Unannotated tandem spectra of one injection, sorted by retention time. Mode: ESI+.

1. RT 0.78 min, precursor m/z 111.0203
108.0167=679
99.0133=915
98.9392=104
96.0110=623
88.0228=538
87.0019=1000
79.0221=594

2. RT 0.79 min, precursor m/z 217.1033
217.1054=1000
205.1105=505
201.1214=617
199.1023=458
143.9967=598
112.0853=393
105.0335=458

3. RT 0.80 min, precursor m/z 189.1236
171.1184=602
162.0082=389
160.9548=389
154.9711=574
149.9613=333
143.1176=871
142.9846=472
138.9862=389
132.1006=1000
86.1086=556
86.0937=556

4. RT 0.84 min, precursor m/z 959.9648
959.9590=1000
906.8329=146
870.9061=191
863.8745=214
850.9693=164
848.7844=177
778.7308=177
776.8126=164
741.8002=141
734.5464=291
718.9515=168
710.8881=259
698.7022=173
691.8459=141
662.5873=186
540.0389=168
442.9059=191
350.1417=159

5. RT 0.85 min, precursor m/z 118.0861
118.0862=1000
118.0343=265
116.9655=635

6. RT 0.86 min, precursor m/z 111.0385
99.0580=189
97.0267=243
96.0072=1000
87.0025=608
79.0205=865

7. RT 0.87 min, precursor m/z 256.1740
247.1313=479
241.2261=286
239.2080=471
239.1518=1000
237.2290=395
219.1103=513
214.9226=386
213.9183=344
177.1700=386
168.0324=294
151.9497=269
151.0761=177
140.1183=555
139.0497=437
133.0881=588
125.1290=311
120.9855=336
89.0611=504

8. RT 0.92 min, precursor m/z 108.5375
105.2822=107
101.0263=181
98.5697=89
98.5105=1000
96.0090=127
91.4157=145
89.5042=216
87.0037=166

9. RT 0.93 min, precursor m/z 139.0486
122.0459=269
121.0421=452
120.9831=577
113.0745=58
111.0459=654
102.9667=423
84.9590=1000

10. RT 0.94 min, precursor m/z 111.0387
108.0126=482
105.0153=329
99.0124=402
98.6488=91
98.5129=1000
84.7160=195

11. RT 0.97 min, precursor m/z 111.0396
99.0096=823
97.0305=316
87.0059=1000

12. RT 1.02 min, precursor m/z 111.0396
103.9809=197
100.0298=475
99.0144=1000
96.0132=549
95.0473=426
88.0229=582
77.9988=484
74.9772=484

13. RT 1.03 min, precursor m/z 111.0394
109.0420=532
100.0298=633
99.0125=1000
87.0019=395
79.0186=725

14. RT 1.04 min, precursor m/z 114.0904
114.0896=1000
97.0697=237

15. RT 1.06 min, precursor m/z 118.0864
118.0888=1000
99.9523=196
90.9470=313

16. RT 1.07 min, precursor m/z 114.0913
114.5847=40
114.0914=1000

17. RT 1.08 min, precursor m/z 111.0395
109.0357=305
108.0209=267
100.0318=276
99.0164=1000
97.0291=195
87.0075=371
80.9368=305

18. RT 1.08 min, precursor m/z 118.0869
118.0862=1000
100.1133=112

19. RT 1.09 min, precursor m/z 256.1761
251.1537=54
240.1957=54
240.1482=108
239.1739=183
239.1484=1000
239.1241=93
231.9310=139
227.1272=77
195.1752=119
195.1197=95
176.1499=77
163.9650=57
159.1366=113
134.0874=170
133.0834=129
89.0573=139

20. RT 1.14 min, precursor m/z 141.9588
111.0376=508
97.0697=1000

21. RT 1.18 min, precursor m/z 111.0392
108.5372=255
107.5174=252
101.3063=162
99.5283=228
99.0105=466
98.5134=1000
97.4638=131
90.5285=259
88.0229=41
87.5033=241

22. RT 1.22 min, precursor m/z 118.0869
118.1465=84
118.0862=1000
118.0622=262
116.9653=253

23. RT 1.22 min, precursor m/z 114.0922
114.0930=1000
100.5513=212

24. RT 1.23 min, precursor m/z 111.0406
108.0126=418
99.0151=731
95.0085=821
87.0056=1000
77.9970=851

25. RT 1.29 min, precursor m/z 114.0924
114.0908=1000
114.0172=417
113.0597=321

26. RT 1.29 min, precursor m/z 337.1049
337.1091=1000
319.2931=202
313.1386=333
307.0615=465
279.0613=287
268.9300=333
266.9028=318
203.0629=349
187.0764=450
167.1366=349
161.0885=504

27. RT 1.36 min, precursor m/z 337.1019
337.1001=1000
320.2906=468
319.1263=476
319.0446=476
312.9417=317
309.0923=302
294.0009=452
274.9225=278
274.0661=548
184.9859=254
175.0882=659

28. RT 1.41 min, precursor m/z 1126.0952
1122.9639=178
1064.4504=112
1062.5638=122
1056.8625=119
939.9097=112
923.0195=171
922.0012=311
866.9026=105
766.1218=262
709.3720=105
525.1055=203
329.6740=122
207.1006=175
205.0975=1000
203.0488=143
188.0725=493
136.0767=112
118.0665=161

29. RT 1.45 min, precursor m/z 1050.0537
947.5433=317
888.5166=476
859.8346=238
790.0038=317
743.9501=333
559.8174=325
509.9018=302
500.9722=230
497.8402=333
460.7108=246
457.1038=310
351.0494=389
310.1450=310
249.0535=365
132.1134=1000
129.0525=698
126.0243=317
114.1108=492

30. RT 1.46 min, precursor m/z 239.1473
239.1474=384
223.1213=280
215.9814=384
205.1219=320
204.9539=448
197.1212=304
133.0867=1000
117.0900=392

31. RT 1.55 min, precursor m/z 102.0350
99.5334=1000
96.2137=90
90.5190=132
79.0169=403

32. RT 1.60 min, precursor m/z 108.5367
98.7358=107
98.5163=479
98.4969=200
89.5063=400
88.5122=336
87.0044=1000

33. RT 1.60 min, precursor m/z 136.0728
136.0759=1000
116.9697=221
107.0891=279

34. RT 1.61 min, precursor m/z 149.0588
149.0613=1000
132.0031=229
131.0843=250

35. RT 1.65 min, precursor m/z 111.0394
108.9589=310
101.1163=85
97.0266=202
96.0105=1000
83.0610=488

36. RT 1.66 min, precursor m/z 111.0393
111.0418=698
109.0358=930
101.9617=326
99.0129=1000
97.0276=768
88.0219=686

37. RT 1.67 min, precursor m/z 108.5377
98.5127=1000
97.5148=341
96.5592=112
96.5377=118
96.4655=218
96.3523=206
96.1787=118
96.0091=312

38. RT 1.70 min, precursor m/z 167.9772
167.9797=1000
151.1054=626
144.9583=530
125.0600=487
118.9626=348
106.0528=165
105.9688=409
96.9581=278

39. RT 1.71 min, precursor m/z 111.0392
108.5368=418
108.5174=507
105.0173=373
99.5329=1000
99.1787=119
99.0125=425
98.8068=134
98.6212=313
98.5140=694
89.5100=560

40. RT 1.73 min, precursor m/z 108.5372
98.5119=1000
87.0056=277

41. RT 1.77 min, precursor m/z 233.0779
233.0806=1000
217.1840=211
201.9258=306
185.9606=395

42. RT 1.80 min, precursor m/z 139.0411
123.0407=368
120.9854=416
116.9676=512
102.9703=1000
98.9570=304
89.0048=696
84.9604=392

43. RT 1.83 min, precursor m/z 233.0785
231.1686=1000
231.0084=451
213.9267=588
193.0508=706
190.9765=314
146.0555=529
101.0583=196

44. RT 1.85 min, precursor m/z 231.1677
231.1716=288
196.1011=209
178.1157=353
171.0997=302
144.0015=460
126.9276=108
112.1485=1000

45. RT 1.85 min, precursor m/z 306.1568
306.1551=1000
212.0207=486
210.8529=543
83.0193=505

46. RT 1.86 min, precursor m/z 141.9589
125.0961=512
124.9599=545
118.0493=446
113.0957=471
105.0010=182
97.0653=1000
96.9815=570
84.0549=455
83.0555=231
82.9432=504

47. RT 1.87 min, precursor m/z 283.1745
283.1704=1000
256.0448=184
248.0883=219
240.1711=219
239.1217=291
236.1278=87
229.1932=141
223.2403=53
217.9523=199
195.1253=291
192.9819=272
191.1388=277
177.1090=277
135.1115=223
133.8643=97
133.0857=548
129.0868=214
119.0840=262

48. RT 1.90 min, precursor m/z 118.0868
118.0994=399
118.0848=1000
117.9651=184

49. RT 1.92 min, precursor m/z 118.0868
118.0868=1000
115.0875=272

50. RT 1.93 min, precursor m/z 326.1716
326.1707=1000
303.2902=534
301.0544=427
298.1846=427
294.1885=313
290.2025=519
285.2961=519
252.0430=229
246.0292=46
241.9149=328
236.1828=397
218.0785=336
159.1115=382
120.0731=664
114.0873=435

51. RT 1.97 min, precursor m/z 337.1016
294.1816=429
265.1552=571
227.1452=1000
180.1938=333
173.2073=333
173.0634=524
171.1440=460
167.0647=889

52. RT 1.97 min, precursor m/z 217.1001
217.1029=479
201.1114=376
200.0713=296
197.9707=124
183.1358=290
183.1002=817
174.1084=204
171.9459=177
165.0844=371
157.0843=263
147.0833=97
144.0816=1000
130.0643=409
118.0882=242
99.0461=199
97.9648=231

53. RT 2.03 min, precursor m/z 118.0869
118.0864=1000
97.0090=82

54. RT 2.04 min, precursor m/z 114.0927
114.0912=1000
104.7140=123
104.4924=274

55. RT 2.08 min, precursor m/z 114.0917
114.0924=1000
91.5452=203

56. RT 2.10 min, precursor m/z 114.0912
114.0902=1000
91.5433=236

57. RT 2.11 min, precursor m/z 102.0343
97.0306=556
88.1013=56
88.0260=1000
86.1031=118
85.0329=444
79.0187=431

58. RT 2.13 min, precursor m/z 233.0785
233.0761=1000
230.0458=564
217.0611=265
197.1102=539
196.0985=248
171.1414=539
164.0771=393
160.1111=162
157.0819=325
146.0052=496
127.1517=51

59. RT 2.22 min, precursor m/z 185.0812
185.0841=1000
170.0638=163
169.0853=264
167.0086=214
161.0987=360
160.9725=416
155.0579=163
153.0514=303
148.9844=259
146.0220=298
145.9548=214
141.0988=433
127.0733=320
125.0533=118
84.0823=433

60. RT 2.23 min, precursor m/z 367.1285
365.1373=854
325.9310=298
322.1307=311
321.1253=689
307.1140=371
303.1241=318
292.0648=278
243.0945=265
235.1117=411
233.0738=377
213.0497=344
194.0937=411
186.0827=391
167.0847=430
162.9941=318
153.0592=344
137.0574=1000
101.0604=351

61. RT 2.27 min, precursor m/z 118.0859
118.2524=281
118.0867=1000
116.9739=289

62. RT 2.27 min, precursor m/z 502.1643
500.2429=384
482.3714=641
461.1505=602
440.2194=564
402.8340=666
391.1024=436
321.1643=397
303.1239=551
291.9558=449
283.1509=564
241.1363=538
229.0667=769
206.9682=653
205.1276=833
185.0805=820
137.0587=718
113.0703=795
104.0538=1000

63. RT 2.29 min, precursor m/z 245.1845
245.1829=1000
227.1752=335
227.0854=245
211.1348=500
209.1217=271
201.0708=292
199.1782=303
193.0869=239
181.1210=261
169.1344=404
165.0896=223
132.0343=266
128.0747=255
109.1022=303
87.1002=335
86.0966=665
86.0312=303

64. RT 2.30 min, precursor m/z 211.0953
211.0984=409
196.1235=469
195.1215=1000
194.9365=478
189.0557=644
185.9878=391
170.9152=391
165.0844=557
157.9926=235
152.0819=96
152.0035=469
149.0666=409
143.9968=487
93.0673=435
89.0611=635

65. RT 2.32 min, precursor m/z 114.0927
114.0922=1000
88.6076=341

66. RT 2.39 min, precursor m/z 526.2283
398.4255=245
356.9894=260
347.1461=943
346.7498=253
345.0933=223
311.1283=438
269.0997=226
257.0983=230
254.0924=226
253.0857=211
252.1093=257
237.0237=208
225.0900=238
218.0785=219
215.0885=298
211.0751=1000
150.0734=230
110.0740=208

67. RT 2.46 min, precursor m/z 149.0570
130.9887=1000
130.0031=815
122.0174=600
105.0326=554

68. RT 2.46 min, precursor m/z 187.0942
184.1946=49
181.1237=426
169.0878=279
158.1175=312
152.0917=213
151.0809=549
147.0254=639
142.9799=590
128.0072=508
124.9688=353
123.0789=1000

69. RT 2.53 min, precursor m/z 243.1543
243.1533=283
227.2022=500
219.0601=308
211.0262=533
209.1130=508
207.1413=392
200.9919=283
183.1035=358
166.1359=425
165.9822=517
163.0804=300
153.0887=500
149.0960=158
147.0809=417
142.1018=508
123.1245=592
114.0894=142
99.0401=1000

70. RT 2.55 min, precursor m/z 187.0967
187.0942=832
171.1039=640
169.1087=504
169.0876=360
125.1001=376
123.0772=1000
111.0794=456

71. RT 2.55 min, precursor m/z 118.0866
118.0861=1000
91.0533=184

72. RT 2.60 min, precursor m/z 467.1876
467.1862=1000
464.1696=191
419.1149=126
405.2277=146
401.9370=183
352.1232=118
349.1340=149
338.1672=146
337.1443=216
322.1092=143
318.8706=188
237.1155=163
210.1117=199
191.0673=163
181.0488=157
173.1550=152
158.0575=138
153.1281=121

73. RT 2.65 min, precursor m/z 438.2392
438.2377=1000
436.2811=188
407.1189=191
377.1818=175
350.8709=185
347.1991=191
318.6649=215
244.8830=185
238.0072=175
211.1446=188
203.0687=178
185.8007=224
177.0852=172
141.0705=205
139.1105=178
136.0652=277
129.1026=185
101.0604=172

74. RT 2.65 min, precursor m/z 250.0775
247.0592=548
246.9187=603
241.0716=507
237.8600=438
237.1155=260
235.1147=1000
233.1284=575
231.1355=575
225.9634=575
204.0274=658
201.0032=507
185.1347=397
174.0901=795
174.0560=808
144.0803=342
115.0789=904
107.0500=301
82.0261=822

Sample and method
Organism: Homo sapiens
Instrument: maXis
This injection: method: C18 positive ESI, maXis Q-TOF; clinical group: healthy; time: week 5.5; treatment: common beauty products applied; material: skin swab, Foot
Study: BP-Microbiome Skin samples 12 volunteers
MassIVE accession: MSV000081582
